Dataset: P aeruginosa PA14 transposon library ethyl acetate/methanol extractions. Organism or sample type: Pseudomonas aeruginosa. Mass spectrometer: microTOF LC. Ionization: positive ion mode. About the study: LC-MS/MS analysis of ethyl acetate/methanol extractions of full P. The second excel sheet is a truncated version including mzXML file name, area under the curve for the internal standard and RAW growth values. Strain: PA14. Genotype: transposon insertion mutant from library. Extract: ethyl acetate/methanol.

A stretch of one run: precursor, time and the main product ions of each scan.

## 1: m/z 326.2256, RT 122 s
M/Z:
261.1329 229.1545 215.1443 214.1295 213.1248 190.0302 183.1519 169.1357 167.1521 146.0259 116.0714 86.0973 84.0457 70.0676
rel_int:
4 13 5 17 100 6 9 6 4 5 17 22 6 17

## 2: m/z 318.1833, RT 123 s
M/Z:
301.1711 301.0861 300.1735 271.1595 255.1147 254.1323 245.1626 244.1684 228.1236 227.1144 203.1193 187.1043 184.0739 181.0986 164.0762 163.0573 160.0784 158.0644 154.0771 153.1011 152.1212 147.1103 136.0737 129.1009 124.0772 104.0497 84.0749 70.0624
rel_int:
21 9 100 10 53 10 23 29 9 24 21 10 10 11 10 10 11 22 11 21 9 20 12 10 13 9 18 10

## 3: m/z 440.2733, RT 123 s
M/Z:
423.2289 343.1968 327.1675 325.1930 310.1451 300.1736 281.1655 231.1218 230.1178 229.1635 227.1029 213.0951 212.1060 211.1471 199.1132 196.0619 195.0760 185.1131 184.1110 183.1561 171.0809 167.0837 165.0656 158.0983 125.0692 121.0922 115.0330 70.0678
rel_int:
6 6 21 11 9 6 8 9 25 10 11 23 100 16 10 34 14 9 14 8 10 7 7 6 13 6 6 9

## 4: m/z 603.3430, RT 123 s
M/Z:
504.2460 408.1954 361.2020 326.1803 261.1285 245.1342 244.1307 234.1270 233.1331 227.1096 203.0993 197.1308 169.1311 147.0757
rel_int:
8 6 4 7 6 17 100 5 10 6 4 15 11 8

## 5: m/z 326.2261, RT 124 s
M/Z:
297.1722 229.1573 215.1417 214.1287 213.1256 211.1496 190.0333 184.1515 183.1526 181.0509 146.0305 125.0801 123.0426 116.0713 86.0987 70.0675
rel_int:
4 24 11 15 100 4 7 7 29 6 7 4 4 17 12 35

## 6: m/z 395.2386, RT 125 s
M/Z:
393.2060 345.1715 328.1375 316.1674 314.1823 302.1429 300.1463 296.1555 267.1375 266.1262 263.1242 254.1045 250.1017 249.0963 248.1122 245.1170 229.1553 217.1187 209.0962 208.1103 207.0879 183.1495 176.0794 155.0943 116.0674 110.0728 101.0741 70.0677
rel_int:
13 16 18 10 10 10 17 11 13 79 10 10 13 37 12 12 13 69 10 15 10 14 11 100 16 56 10 24

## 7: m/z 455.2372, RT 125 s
M/Z:
375.1634 276.1643 263.1449 246.1183 245.1149 243.0892 242.1477 233.1051 225.1208 223.1360 216.1401 215.1378 213.0762 211.1455 209.0968 208.0928 197.1303 195.0952 184.0996 183.1436 169.1293 167.0777 152.0660 136.0753 120.0842 101.0228 70.0653 54.9818
rel_int:
10 10 9 13 22 9 8 9 8 10 9 100 13 27 16 8 19 8 9 21 18 16 10 8 10 10 12 9

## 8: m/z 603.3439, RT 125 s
M/Z:
504.2485 441.2430 407.1927 360.1902 261.1228 245.1328 244.1316 233.1302 227.1051 198.1304 197.1297 169.1348 147.0799
rel_int:
5 4 12 6 9 22 100 9 4 4 17 17 12

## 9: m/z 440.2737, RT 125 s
M/Z:
328.1629 327.1617 326.2055 325.1875 309.1461 251.1565 244.1653 230.1297 229.1549 227.1019 226.0877 221.1316 213.1118 212.1044 211.1449 201.1146 199.2389 196.0635 195.0819 184.1113 183.1530 181.0992 167.0772 155.1071 150.0528 129.1038 86.0993 70.0677
rel_int:
14 21 18 13 15 13 19 15 100 9 11 8 22 62 29 16 8 12 13 10 30 19 17 9 9 9 12 14

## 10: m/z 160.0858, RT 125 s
M/Z:
145.0401 143.0854 142.0656 134.0679 132.0827 120.0423 118.0673 117.0603 105.0728 103.0443 77.0404
rel_int:
18 17 24 15 25 20 47 100 22 15 26

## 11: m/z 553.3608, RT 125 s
M/Z:
548.1985 397.2316 391.6870 343.1997 326.2079 323.1758 322.1763 310.2063 292.2005 266.1251 264.2109 245.1371 244.1318 239.1123 235.1114 230.0790 229.1516 216.0899 215.1446 212.1295 211.1466 199.1129 184.1082 183.1499 169.1343 150.0870 147.0774 115.1069
rel_int:
5 5 6 6 11 6 5 11 5 5 5 9 100 4 5 4 15 5 4 6 57 7 10 28 9 5 16 5

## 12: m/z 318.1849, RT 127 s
M/Z:
301.1730 300.1730 256.1136 255.1143 244.1670 239.1518 228.1260 227.1147 217.1358 200.0765 199.1205 180.1087 173.1281 158.0772 154.1043 153.1035 152.0818 147.1101 135.0908 130.0728 125.0755 124.0770 120.0831 118.0603 102.0930 86.0668 84.0815 70.0654
rel_int:
18 100 7 14 20 5 6 30 8 6 12 6 8 6 6 30 5 13 5 7 15 5 11 5 17 5 17 4

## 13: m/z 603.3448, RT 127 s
M/Z:
504.2460 407.1937 360.1927 261.1251 245.1346 244.1322 233.1310 227.1042 197.1297 169.1346 147.0783 136.0780
rel_int:
6 9 6 8 14 100 8 8 22 12 10 6

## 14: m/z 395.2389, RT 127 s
M/Z:
360.1926 345.1651 339.2028 328.1474 322.1854 314.1755 302.1556 300.1390 296.1745 267.1304 266.1256 250.1009 249.1009 248.1138 246.1143 245.1251 221.1022 219.1268 218.1216 217.1191 211.1545 199.1130 183.1544 181.1024 155.0931 123.0568 110.0735 70.0681
rel_int:
10 20 9 10 16 10 16 15 9 34 100 18 93 9 9 13 27 9 14 78 12 11 9 11 75 14 83 27

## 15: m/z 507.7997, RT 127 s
M/Z:
491.2353 475.2151 474.2107 473.2254 380.2049 363.1795 347.1617 346.1524 345.1672 328.1757 315.1781 314.1735 272.1379 266.1244 246.1254 237.1266 235.1250 223.1265 218.1227 217.1187 209.1031 208.1046 195.1130 191.0840 183.1539 155.0977 110.0735 70.0652
rel_int:
17 11 16 12 10 31 12 22 28 12 15 59 14 39 15 23 21 10 19 100 11 11 12 24 11 12 29 11

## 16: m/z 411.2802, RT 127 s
M/Z:
282.1492 266.0479 231.1472 230.1362 215.1319 214.1265 213.1253 197.1213 171.1496 171.0807 163.0490 153.1053 120.0806 116.0723 110.0909 72.0826 70.0623
rel_int:
5 4 4 7 6 24 100 6 15 4 5 6 5 9 4 4 12

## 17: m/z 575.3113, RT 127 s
M/Z:
434.1950 429.2090 428.2141 332.1635 331.1617 323.1762 318.1766 314.1718 266.1234 246.1339 245.1320 244.1403 234.1115 233.1283 230.1127 229.1606 226.1192 217.1333 216.1054 215.1424 198.1249 195.1158 175.1057 120.0842 116.0331 106.0551 101.0677 70.0700
rel_int:
13 19 100 13 57 19 11 23 18 39 95 32 16 14 29 14 46 82 20 11 18 11 11 19 11 11 11 15

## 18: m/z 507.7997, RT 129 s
M/Z:
491.2248 476.2595 475.2130 474.2113 473.2245 446.2262 364.1825 363.1809 346.1492 345.1685 328.6745 328.1829 318.1541 314.1729 300.1429 266.1253 246.1266 235.1211 223.1169 218.1166 217.1197 213.1280 208.1091 191.0836 181.0981 155.0924 110.0724 70.0702
rel_int:
11 12 14 26 12 10 11 31 24 15 9 23 9 69 11 34 11 18 8 8 100 14 14 15 18 30 17 10

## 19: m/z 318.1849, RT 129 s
M/Z:
316.2149 301.1746 300.1719 261.0604 255.1221 244.1593 242.1324 227.1211 217.1341 199.1206 187.1040 181.0993 177.1128 176.0601 175.0973 157.0899 153.1028 147.1107 132.0780 130.0862 129.1037 125.0760 120.0809 116.0742 102.0954 101.0740 84.0803 70.0688
rel_int:
11 25 100 6 25 6 6 38 13 7 6 17 8 6 6 6 26 9 7 7 8 15 15 9 7 6 26 13

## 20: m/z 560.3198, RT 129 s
M/Z:
330.2077 245.1188 232.1032 231.1008 218.1207 217.1204 203.1050 168.0676 86.0977
rel_int:
4 5 7 54 7 100 33 6 6

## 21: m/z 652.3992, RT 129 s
M/Z:
635.3555 634.3572 427.2554 419.2294 339.2021 322.1789 321.1933 315.1762 314.1725 296.1583 276.1679 218.1248 217.1206 209.0972 208.1076 207.1069 181.1037 180.1141
rel_int:
6 13 5 4 18 13 10 15 100 4 7 5 27 7 15 4 7 4

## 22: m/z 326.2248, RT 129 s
M/Z:
322.1724 276.1696 230.1673 229.1572 216.1460 215.1406 214.1267 213.1220 211.1456 210.1084 208.1063 202.0919 198.1169 190.0332 183.1519 181.1030 180.1152 180.0488 169.1384 153.1319 140.0670 130.0469 116.0730 102.0439 101.0292 86.0972 72.0825 70.0676
rel_int:
8 5 6 100 10 24 5 19 12 6 8 5 6 14 39 8 5 9 13 5 5 5 22 5 6 20 5 37

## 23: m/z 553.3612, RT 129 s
M/Z:
343.1988 327.1624 310.2080 245.1347 244.1306 230.1189 229.1525 212.1056 211.1447 201.1240 183.1526 147.0762 70.0668
rel_int:
6 5 6 9 100 5 5 23 23 8 10 9 6

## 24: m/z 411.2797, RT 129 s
M/Z:
408.1543 363.2108 340.1801 322.1682 314.1984 309.1573 290.1600 286.1459 249.0930 247.1523 246.1948 244.1323 215.1420 214.1256 213.1257 211.1433 210.0795 202.0648 185.0915 182.0987 181.0883 175.1141 169.1271 155.0435 147.1237 116.0736 110.0767 70.0677
rel_int:
7 7 7 7 6 7 7 6 7 7 6 10 11 6 100 10 6 6 7 8 7 7 7 8 6 8 7 7

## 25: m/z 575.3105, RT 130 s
M/Z:
563.4050 470.2142 429.2179 428.2162 403.2245 398.1848 390.1746 352.1093 331.1654 316.1900 314.1511 313.1555 261.1156 251.1442 246.1312 245.1291 242.1477 234.1040 226.1225 218.1266 217.1284 216.1046 213.1280 212.1076 198.1239 153.0974 141.0948 120.0820
rel_int:
14 15 31 80 13 14 13 13 100 13 27 23 20 14 25 68 13 15 81 23 85 23 22 14 52 15 13 33

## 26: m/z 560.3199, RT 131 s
M/Z:
245.1139 231.0995 218.1244 217.1205 203.1044 185.0942 168.0701 141.1036
rel_int:
15 51 9 100 34 6 5 5

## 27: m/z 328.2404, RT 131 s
M/Z:
322.1733 321.2197 284.1228 252.1273 235.0930 230.1545 229.1576 216.1430 215.1408 214.1269 213.1213 211.1268 208.1026 207.0896 191.1802 183.1466 182.1074 181.0939 180.1141 170.1068 169.1348 165.1065 152.0818 101.0741 98.0597 86.0954 72.0837 70.0661
rel_int:
6 5 4 6 6 15 100 6 75 9 18 5 9 6 4 25 10 6 8 5 11 6 5 6 9 15 11 39

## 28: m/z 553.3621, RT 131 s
M/Z:
440.2572 245.1334 244.1314 227.1046 211.1451 197.1290 183.1500 169.1346 147.0780 86.0973
rel_int:
5 18 100 8 35 6 23 7 22 5

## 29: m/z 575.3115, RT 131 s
M/Z:
575.3080 429.2122 428.2078 410.6696 342.1878 334.1513 332.1584 331.1639 323.1761 315.1711 305.1585 301.1301 246.1374 245.1300 244.1306 234.1011 227.1020 226.1228 217.1278 216.1006 214.1083 208.1074 198.1267 197.1147 147.0775 120.0858 116.0950 98.0723
rel_int:
9 13 100 8 9 7 14 62 18 14 8 10 19 67 23 7 7 15 57 9 8 8 18 8 8 24 9 7

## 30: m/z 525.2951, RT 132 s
M/Z:
379.1967 314.1725 245.1356 244.1313 227.1035 147.0780 86.0979
rel_int:
4 5 15 100 10 14 8

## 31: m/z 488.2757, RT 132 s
M/Z:
344.1656 342.1937 341.1812 322.2029 301.2186 282.1387 279.1383 245.1230 244.1274 243.1376 241.0779 233.1302 227.1075 223.1493 217.1338 201.1020 199.1131 197.1304 186.0855 183.1463 176.0433 159.0855 156.0771 154.0770 147.0788 120.0751 116.0744 70.0646
rel_int:
8 10 100 7 7 7 12 54 82 14 8 12 9 8 63 8 7 19 7 14 9 6 8 6 48 20 10 21

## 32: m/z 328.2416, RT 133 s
M/Z:
283.2110 230.1629 229.1574 216.1417 215.1416 213.1264 183.1514 182.0525 169.1344 86.1010 70.0679
rel_int:
5 5 77 13 100 7 21 4 12 6 28

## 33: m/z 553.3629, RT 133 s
M/Z:
310.2122 245.1317 244.1321 227.1052 211.1463 183.1519 147.0787
rel_int:
6 13 100 7 25 16 12

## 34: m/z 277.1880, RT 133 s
M/Z:
244.1161 227.1053 215.0842 213.1492 213.0841 211.1436 197.1270 194.1177 184.1434 183.1598 179.1440 170.1322 169.1337 167.1524 166.0829 158.0585 156.0695 155.1552 147.0760 139.9845 130.0514 127.0844 102.0571 100.0709 98.0662 86.0979 84.0450 70.0671
rel_int:
10 27 8 9 8 48 11 10 10 22 9 15 29 12 8 8 11 8 15 9 17 13 10 10 13 37 18 100

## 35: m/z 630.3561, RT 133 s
M/Z:
391.1989 387.2043 369.1968 337.1943 258.1624 245.1360 244.1317 240.1374 147.0798 129.1044
rel_int:
12 7 8 5 5 24 100 8 15 7

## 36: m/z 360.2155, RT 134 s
M/Z:
315.0926 262.1334 247.1130 240.0207 232.0112 230.1566 229.1571 217.1383 215.0798 207.0518 191.1013 183.1555 176.1198 173.0627 164.1092 155.1552 154.0853 152.0743 147.1165 142.1420 121.0854 120.0846 116.0815 110.0570 104.0564 99.0470 84.0400 70.0668
rel_int:
5 5 7 5 7 12 100 5 5 6 7 9 6 5 6 7 5 5 5 5 5 6 5 4 6 5 5 13

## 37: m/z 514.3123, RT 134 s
M/Z:
416.2203 415.2199 398.1989 383.1989 378.1320 369.2121 318.1709 302.1360 300.1555 285.1332 284.1256 272.1571 261.1477 256.1350 254.1516 244.1389 243.1343 229.1564 213.1251 197.1327 187.0721 186.0859 169.1352 159.0777 155.0819 132.1017 94.0313 70.0679
rel_int:
13 100 7 13 5 9 9 21 11 27 95 5 11 13 11 7 36 20 5 17 21 5 17 6 35 9 5 12

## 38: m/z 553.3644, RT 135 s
M/Z:
245.1347 244.1334 227.1046 211.1468 183.1510 147.0787
rel_int:
9 100 6 21 10 12

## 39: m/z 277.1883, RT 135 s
M/Z:
264.2043 244.1329 227.1043 212.1514 211.1461 201.1150 195.0065 194.1214 184.1492 183.1518 170.1364 169.1387 165.1416 151.1225 147.0775 143.0704 130.0492 127.0883 124.0773 115.0864 101.0807 98.0613 93.0757 87.0997 86.0972 84.0461 72.0833 70.0677
rel_int:
9 19 28 8 51 5 5 19 12 100 7 45 8 8 33 9 11 6 6 9 8 25 5 5 56 18 23 60

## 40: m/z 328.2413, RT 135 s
M/Z:
229.1561 216.1402 215.1422 183.1515 169.1358 86.0973 70.0664
rel_int:
24 14 100 9 7 6 23

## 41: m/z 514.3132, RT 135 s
M/Z:
416.2240 415.2203 397.2149 383.1875 369.2134 355.2018 318.1649 302.1376 285.1302 284.1274 261.1445 256.1298 255.1516 254.1527 244.1402 243.1376 229.1561 197.1330 187.0717 169.1342 159.0807 156.0853 155.0837 141.0687 127.0895 102.0587 86.0962 70.0661
rel_int:
16 100 8 16 7 6 9 8 16 52 9 13 5 5 5 19 13 23 8 18 10 5 39 6 6 6 5 9

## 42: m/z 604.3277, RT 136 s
M/Z:
490.2450 489.2332 461.2422 441.2418 361.2018 360.1935 342.1838 332.1995 327.1696 326.1754 293.1104 265.1199 262.1317 261.1277 245.1217 244.1315 234.1307 233.1321 229.1176 228.1028 227.1059 217.1217 201.1254 197.1300 169.1363 136.0768 116.0694 70.0661
rel_int:
16 52 15 22 7 44 7 7 11 84 12 7 13 100 9 15 23 47 7 16 75 8 9 48 55 34 14 8

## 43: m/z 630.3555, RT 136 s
M/Z:
627.2789 419.1887 415.2106 391.1976 387.2019 369.1919 359.2166 304.1687 258.1649 251.1367 245.1332 244.1302 240.1390 227.1051 222.1283 147.0820
rel_int:
4 7 5 9 8 19 8 5 6 4 11 100 23 5 5 13

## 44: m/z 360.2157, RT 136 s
M/Z:
312.1994 264.1425 261.1433 249.1354 247.1211 244.1395 243.0913 230.1579 229.1566 217.1353 216.0809 215.0795 197.1306 188.1433 186.1639 183.1499 130.0505 104.0531 98.0635 86.0944 85.0832 72.0827 70.0691
rel_int:
5 6 4 7 6 5 6 17 100 5 4 11 5 5 5 20 5 5 7 5 6 5 15

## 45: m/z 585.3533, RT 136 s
M/Z:
487.2705 473.2410 472.2379 468.2455 455.2217 407.1102 375.1904 358.1912 357.1819 356.1762 355.1619 321.1871 314.1617 241.0853 240.1023 229.1283 227.1205 226.1189 211.1470 209.0905 198.1228 183.1527 164.0682 157.0982 126.0588 118.0883 115.0918 110.0702
rel_int:
14 9 34 17 17 10 17 13 22 9 38 16 19 14 11 18 10 100 30 10 45 32 9 11 10 10 10 13

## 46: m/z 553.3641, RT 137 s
M/Z:
310.2152 245.1356 244.1323 229.1584 227.1070 211.1467 183.1509 169.1332 147.0784 70.0686
rel_int:
5 10 100 7 6 25 18 5 16 6

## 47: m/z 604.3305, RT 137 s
M/Z:
490.2355 489.2353 461.2425 442.2370 441.2337 390.1604 361.1952 360.1925 342.1839 327.1738 326.1734 262.1288 261.1266 245.1139 234.1317 233.1305 229.1217 228.1096 227.1041 201.1286 198.1329 197.1302 170.1383 169.1349 137.0804 136.0772 116.0731 70.0665
rel_int:
12 50 16 7 31 5 9 43 11 18 92 13 100 17 7 58 5 6 84 6 7 65 7 62 5 37 17 4

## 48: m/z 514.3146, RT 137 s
M/Z:
416.2231 415.2220 397.2119 383.1912 370.2186 355.1996 318.1712 302.1331 285.1292 284.1278 261.1483 256.1301 254.1550 244.1377 243.1342 229.1589 226.1198 203.1082 198.1340 197.1276 187.0736 181.1345 169.1343 159.0802 156.0851 155.0815 132.1048 70.0677
rel_int:
19 100 7 11 6 8 17 12 17 72 14 13 6 11 40 19 7 5 5 16 16 6 17 11 5 50 9 9

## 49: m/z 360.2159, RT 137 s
M/Z:
263.1438 230.1596 229.1582 201.1091 181.0953 104.0531
rel_int:
4 18 100 6 8 10

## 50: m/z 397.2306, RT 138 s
M/Z:
328.1375 322.1914 276.1646 267.1288 266.1299 264.1386 230.1602 229.1583 217.1169 216.1369 213.1208 209.0924 207.1247 191.1058 186.1290 183.1542 174.0918 169.0841 163.0898 156.1010 155.0874 153.0660 143.1213 111.0785 110.0785 86.0973 84.0441 70.0657
rel_int:
8 16 19 8 15 7 9 100 21 8 8 8 6 11 8 11 8 7 8 7 17 6 9 8 12 6 8 13

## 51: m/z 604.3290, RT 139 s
M/Z:
490.2343 489.2354 461.2394 441.2346 423.2263 361.1934 360.1912 344.1800 342.1833 326.1723 314.1817 262.1292 261.1262 245.1174 234.1282 233.1297 229.1141 227.1027 201.1246 198.1341 197.1317 184.0763 181.0975 170.1384 169.1355 136.0767 116.0722 70.0686
rel_int:
17 53 23 36 10 10 40 8 15 79 8 23 84 19 9 100 17 96 10 8 70 8 8 8 86 67 23 10
